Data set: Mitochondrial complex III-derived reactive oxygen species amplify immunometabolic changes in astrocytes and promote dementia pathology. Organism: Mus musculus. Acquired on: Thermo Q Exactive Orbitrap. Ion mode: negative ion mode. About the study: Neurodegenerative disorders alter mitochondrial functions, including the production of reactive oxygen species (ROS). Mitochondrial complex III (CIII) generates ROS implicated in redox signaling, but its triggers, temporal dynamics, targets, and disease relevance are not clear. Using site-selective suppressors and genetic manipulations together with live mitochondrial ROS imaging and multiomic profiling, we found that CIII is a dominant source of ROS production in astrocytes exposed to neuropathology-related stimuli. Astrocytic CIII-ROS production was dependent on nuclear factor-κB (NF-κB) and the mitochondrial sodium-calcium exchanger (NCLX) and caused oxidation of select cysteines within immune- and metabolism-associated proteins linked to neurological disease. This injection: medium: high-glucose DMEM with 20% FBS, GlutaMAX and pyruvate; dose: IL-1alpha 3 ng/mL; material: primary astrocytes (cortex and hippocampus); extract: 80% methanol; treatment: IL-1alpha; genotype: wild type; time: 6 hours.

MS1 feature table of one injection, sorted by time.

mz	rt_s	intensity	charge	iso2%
424.035	1013	8.0e4	1	-
402.052	1013	6.4e4	-	-
364.026	1013	3.1e4	-	-
80.017	1013	2.6e4	-	-
374.914	1013	2.4e4	-	-
117.929	1014	2.9e5	-	-
342.044	1014	2.8e5	1	-
118.927	1014	7.3e4	-	-
191.016	1014	6.1e4	-	-
440.008	1014	5.6e4	-	-
462.004	1014	4.2e4	-	-
202.943	1015	5.1e4	-	-
461.989	1015	4.4e4	-	-
143.916	1015	3.1e4	-	-
320.046	1015	3.0e4	-	-
412.882	1015	2.6e4	-	-
502.013	1015	2.5e4	-	-
198.959	1017	2.7e4	-	-
204.938	1017	2.6e4	-	-
178.978	1017	2.6e4	-	-
192.911	1018	1.9e5	-	-
196.910	1018	5.6e4	-	-
229.954	1018	3.7e4	-	-
135.050	1018	2.3e4	-	-
99.926	1018	2.3e4	-	-
118.933	1019	2.5e4	-	-
270.889	1021	3.7e4	-	-
238.910	1021	3.6e4	-	-
456.833	1021	3.1e4	-	-
114.934	1022	1.2e5	-	-
298.919	1022	9.4e4	-	-
273.883	1023	1.4e5	-	-
140.010	1023	2.4e4	-	-
316.889	1025	6.0e4	-	-
358.940	1025	5.0e4	-	-
200.943	1025	4.3e4	-	-
372.970	1025	2.5e4	-	-
352.849	1025	2.4e4	-	-
274.880	1026	5.5e4	-	-
258.920	1026	2.3e4	-	-
